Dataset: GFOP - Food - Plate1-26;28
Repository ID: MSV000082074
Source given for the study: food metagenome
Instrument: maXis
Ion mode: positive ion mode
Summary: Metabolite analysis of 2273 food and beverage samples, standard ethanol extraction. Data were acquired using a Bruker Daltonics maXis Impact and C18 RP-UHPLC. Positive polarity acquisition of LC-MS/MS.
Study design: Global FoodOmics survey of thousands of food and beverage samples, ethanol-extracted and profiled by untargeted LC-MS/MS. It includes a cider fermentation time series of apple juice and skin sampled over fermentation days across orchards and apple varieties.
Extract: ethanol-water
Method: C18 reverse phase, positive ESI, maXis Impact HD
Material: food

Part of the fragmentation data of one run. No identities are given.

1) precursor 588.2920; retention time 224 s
70.0648 (9), 120.0784 (7), 166.0830 (29), 169.1302 (81), 170.1333 (8), 181.0936 (15), 197.1246 (68), 198.1280 (8), 209.0878 (22), 263.1339 (100), 264.1369 (17), 298.1707 (5), 326.1649 (65), 327.1679 (12), 374.1638 (12), 392.1742 (11), 588.2915 (31)

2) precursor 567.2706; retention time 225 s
70.0649 (11), 110.0691 (15), 147.0732 (19), 155.0894 (9), 159.0886 (12), 183.1456 (43), 211.1399 (85), 212.1400 (12), 229.1503 (100), 230.1539 (13), 245.1084 (20), 246.1401 (27), 266.1195 (19), 310.2059 (20), 323.1650 (21), 324.2220 (36), 395.2941 (10), 423.2890 (15), 455.1771 (27), 456.1803 (8), 456.2734 (23), 472.2042 (10)

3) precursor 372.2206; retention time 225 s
70.0648 (12), 84.0796 (11), 86.0953 (21), 110.0673 (6), 120.0778 (18), 124.1106 (13), 129.0992 (100), 130.1030 (7), 147.1100 (6), 169.1304 (43), 172.1094 (8), 183.1455 (7), 189.0651 (8), 217.1335 (22), 226.1505 (50), 227.1423 (6), 229.1514 (10), 231.1051 (8), 244.1620 (12), 246.1757 (30), 247.1807 (5), 343.2261 (31)

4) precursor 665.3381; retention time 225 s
136.0726 (70), 198.1197 (22), 226.1135 (67), 229.1503 (21), 240.0933 (43), 242.1451 (41), 243.1292 (52), 249.1543 (89), 250.1568 (16), 258.1049 (28), 260.1552 (33), 277.1495 (64), 310.1339 (16), 354.1582 (18), 371.1865 (24), 372.1693 (17), 389.1963 (21), 406.1908 (33), 407.1858 (100), 408.1888 (23), 534.2462 (16), 665.3365 (18)

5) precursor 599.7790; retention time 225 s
70.0645 (14), 136.0717 (10), 147.0733 (22), 169.1299 (76), 182.0782 (14), 185.1614 (39), 187.1041 (64), 188.1063 (9), 197.1242 (33), 213.1543 (24), 226.1147 (35), 239.0966 (10), 244.1242 (100), 354.2068 (38), 398.2333 (29), 398.7341 (12), 453.2728 (45), 492.7325 (40), 493.2331 (25), 496.2923 (15), 552.3397 (58), 553.3381 (10)

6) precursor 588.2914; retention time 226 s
70.0647 (10), 120.0784 (7), 166.0828 (30), 169.1302 (89), 170.1332 (10), 181.0935 (17), 197.1245 (71), 198.1279 (8), 209.0878 (24), 263.1338 (100), 264.1368 (17), 298.1701 (4), 326.1647 (61), 327.1675 (11), 374.1638 (11), 392.1741 (11), 588.2915 (26)

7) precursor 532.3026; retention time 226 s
116.0683 (28), 120.0784 (37), 143.1151 (5), 171.1095 (7), 187.1041 (26), 199.1401 (5), 219.1449 (88), 220.1479 (13), 247.1392 (100), 248.1422 (17), 346.2059 (33), 347.2092 (7), 417.2422 (8)

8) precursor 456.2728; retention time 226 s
86.0952 (11), 116.0680 (12), 141.0993 (9), 155.1148 (17), 183.1088 (14), 200.1354 (100), 201.1380 (12), 228.1295 (27), 229.1492 (9), 341.2117 (5)

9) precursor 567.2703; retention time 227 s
70.0647 (9), 110.0691 (18), 155.0892 (10), 159.0887 (12), 183.1457 (5), 209.0878 (5), 212.1358 (6), 226.1139 (9), 229.1500 (100), 230.1539 (13), 245.1070 (6), 266.1193 (18), 269.1012 (6), 295.1704 (5), 323.1653 (19), 389.1716 (5), 397.1568 (7), 425.1526 (6), 455.1777 (31), 456.1802 (8), 472.2036 (10), 522.2039 (8)

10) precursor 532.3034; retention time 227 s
72.0803 (5), 116.0682 (36), 120.0785 (50), 121.0810 (4), 143.1150 (7), 171.1096 (8), 187.1038 (27), 199.1400 (5), 217.1296 (8), 219.1447 (100), 220.1477 (15), 245.1230 (4), 247.1390 (98), 248.1423 (19), 346.2059 (27), 347.2097 (7), 417.2408 (6)

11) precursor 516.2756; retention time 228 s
86.0950 (11), 116.0684 (17), 129.0995 (9), 169.1302 (26), 189.0651 (14), 217.1326 (72), 218.1352 (9), 245.1270 (54), 246.1296 (8), 260.1372 (9), 288.1315 (7), 302.1473 (100), 303.1508 (16), 304.1450 (5), 373.2197 (23), 374.2225 (5), 401.2140 (9)

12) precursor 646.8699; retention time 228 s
147.0732 (21), 173.1252 (9), 201.1191 (7), 226.1506 (12), 227.0981 (6), 244.1242 (100), 245.1268 (14), 438.2990 (5), 634.4171 (8)

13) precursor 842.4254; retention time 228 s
183.1456 (6), 217.1284 (6), 230.1084 (47), 231.1123 (5), 245.1232 (7), 256.1233 (5), 341.2122 (14), 346.1693 (12), 369.2066 (11), 403.1906 (13), 440.2427 (6), 497.2621 (8), 500.2424 (11), 585.3285 (28), 586.3301 (10), 595.3125 (8), 598.3073 (9), 613.3221 (50), 614.3245 (18), 825.3998 (4), 839.3971 (5), 842.4243 (100)

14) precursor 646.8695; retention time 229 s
147.0733 (25), 173.1248 (11), 201.1195 (8), 226.1502 (16), 227.0980 (7), 244.1243 (100), 245.1270 (13), 438.2995 (5), 634.4163 (8)

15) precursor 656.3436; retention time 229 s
136.0729 (100), 137.0765 (9), 169.1297 (23), 181.0935 (57), 197.1242 (17), 258.1035 (12), 264.1289 (10), 275.0969 (17), 292.1233 (72), 293.1261 (11), 312.1602 (6), 329.1870 (7), 393.2176 (8), 404.1396 (6), 421.1638 (32), 422.1661 (7), 446.2663 (16), 446.7672 (8), 525.3048 (15), 582.3247 (58), 583.3269 (21), 656.3473 (8)

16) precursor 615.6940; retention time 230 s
86.0948 (9), 129.0996 (13), 143.1154 (33), 147.0735 (13), 171.1090 (20), 173.1250 (37), 201.1192 (16), 226.1139 (21), 226.1509 (22), 229.1499 (100), 230.1536 (11), 244.1246 (44), 344.1757 (11), 354.2074 (22), 398.2322 (14), 398.7340 (8), 438.2995 (10), 453.2726 (24), 552.3395 (29), 553.3417 (9), 612.2715 (17), 613.2738 (8)

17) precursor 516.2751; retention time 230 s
86.0952 (10), 116.0682 (16), 129.1003 (10), 169.1300 (32), 170.1311 (4), 189.0658 (15), 197.1240 (9), 215.1335 (4), 217.1327 (73), 218.1346 (10), 245.1261 (51), 246.1285 (9), 260.1369 (9), 288.1312 (6), 302.1473 (100), 303.1502 (18), 304.1431 (5), 314.2014 (5), 373.2181 (23), 374.2224 (5), 401.2140 (7), 513.2040 (5)

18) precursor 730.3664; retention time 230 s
86.0951 (5), 131.1154 (9), 150.0553 (4), 199.1036 (14), 225.1189 (5), 227.0981 (65), 228.1006 (7), 242.1448 (22), 263.1365 (16), 312.1859 (4), 340.1802 (40), 341.1831 (8), 468.2365 (6), 489.2283 (100), 490.2317 (27), 491.2294 (8), 581.3184 (8), 730.3656 (9)

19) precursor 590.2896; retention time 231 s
116.0682 (7), 120.0782 (9), 155.1151 (8), 203.1169 (21), 213.1190 (100), 214.1220 (12), 217.1289 (6), 231.1114 (14), 245.1232 (7), 360.1840 (9)

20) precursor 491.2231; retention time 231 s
70.0646 (5), 104.0507 (5), 116.0685 (12), 120.0785 (6), 169.1302 (5), 206.0953 (10), 213.1190 (100), 214.1227 (13), 251.1162 (18)

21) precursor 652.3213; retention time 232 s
70.0652 (5), 136.0732 (17), 183.1458 (19), 211.1395 (34), 212.1423 (4), 233.1236 (12), 245.1084 (4), 261.1172 (9), 279.1282 (100), 280.1313 (17), 374.2013 (14), 442.1887 (13), 443.1921 (5), 539.2410 (5), 652.3221 (25)

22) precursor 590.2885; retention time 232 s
116.0682 (7), 120.0781 (9), 155.1147 (8), 203.1169 (23), 213.1188 (100), 214.1219 (12), 217.1287 (7), 231.1110 (14), 245.1233 (8), 360.1837 (8)

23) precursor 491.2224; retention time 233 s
70.0647 (7), 101.0692 (4), 104.0505 (5), 116.0681 (13), 120.0785 (18), 166.0825 (16), 206.0957 (9), 213.1188 (100), 214.1219 (14), 237.1171 (4), 251.1155 (20), 255.1034 (5), 272.1302 (18), 315.1716 (9), 375.1729 (8), 403.1672 (24), 404.1696 (5)

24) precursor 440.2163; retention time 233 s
70.0638 (34), 86.0957 (14), 104.0522 (31), 116.0680 (58), 120.0790 (37), 129.0991 (94), 136.0719 (60), 165.0518 (13), 173.1273 (21), 183.1447 (31), 185.1595 (15), 199.1765 (25), 211.1409 (28), 217.1292 (40), 218.1337 (13), 226.1500 (100), 227.1686 (14), 229.1488 (18), 245.1237 (18), 279.1260 (22), 361.2186 (13), 389.2095 (46)

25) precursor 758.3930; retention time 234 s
169.0934 (7), 171.1453 (5), 199.1398 (11), 217.1288 (15), 245.1085 (100), 246.1116 (13), 270.1753 (8), 296.1543 (5), 316.1591 (9), 367.2266 (7), 392.1736 (10), 486.2975 (6), 489.2244 (43), 490.2274 (12), 514.2919 (9), 560.2601 (16), 561.2625 (5), 758.3929 (19)

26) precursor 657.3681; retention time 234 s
185.0883 (4), 199.1033 (29), 201.1186 (9), 227.0974 (100), 228.1001 (13), 229.1115 (6), 231.1652 (11), 280.1612 (4), 298.1702 (8), 314.1274 (14), 326.1638 (48), 327.1690 (10), 399.2156 (4), 413.1946 (7), 427.2109 (13), 439.2461 (6), 457.2565 (68), 458.2597 (16), 526.2765 (14), 544.2859 (6), 657.3691 (8)

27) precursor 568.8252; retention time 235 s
70.0644 (10), 115.0846 (9), 127.0839 (14), 141.0989 (25), 147.1092 (12), 169.0935 (23), 169.1294 (23), 186.1194 (100), 187.1233 (11), 197.1238 (12), 198.1195 (16), 214.1141 (13), 226.1137 (58), 243.1288 (17), 244.1283 (12), 244.1599 (54), 339.1957 (28), 371.1852 (10), 462.2717 (42), 462.7730 (24), 468.2362 (52), 469.2380 (12)

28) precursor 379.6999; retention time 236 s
70.0644 (20), 72.0802 (11), 120.0781 (100), 121.0813 (14), 141.0994 (20), 169.0933 (17), 169.1268 (5), 171.1449 (35), 197.1261 (6), 199.1399 (36), 217.1290 (26), 219.1424 (9), 226.1176 (5), 227.0982 (6), 229.1496 (4), 230.1492 (4), 245.1081 (42), 246.1113 (4), 252.1637 (6), 253.1612 (6), 270.1750 (8), 279.1631 (9)

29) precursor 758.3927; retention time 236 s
169.0933 (7), 171.1451 (6), 199.1396 (11), 217.1287 (14), 245.1084 (100), 246.1119 (11), 270.1756 (8), 316.1597 (8), 367.2266 (7), 392.1731 (9), 486.2968 (5), 489.2245 (37), 490.2281 (11), 514.2912 (7), 560.2604 (13), 561.2616 (5), 758.3925 (12)

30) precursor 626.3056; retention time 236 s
70.0646 (6), 120.0780 (13), 136.0726 (29), 213.1193 (10), 213.1554 (6), 217.1285 (80), 218.1316 (12), 235.1384 (23), 245.1228 (58), 246.1260 (11), 249.1184 (9), 261.1170 (5), 263.1329 (16), 267.1281 (32), 268.1311 (5), 346.1682 (23), 360.1846 (5), 364.1790 (100), 365.1820 (22), 527.2379 (8), 623.0181 (18), 624.0193 (5)
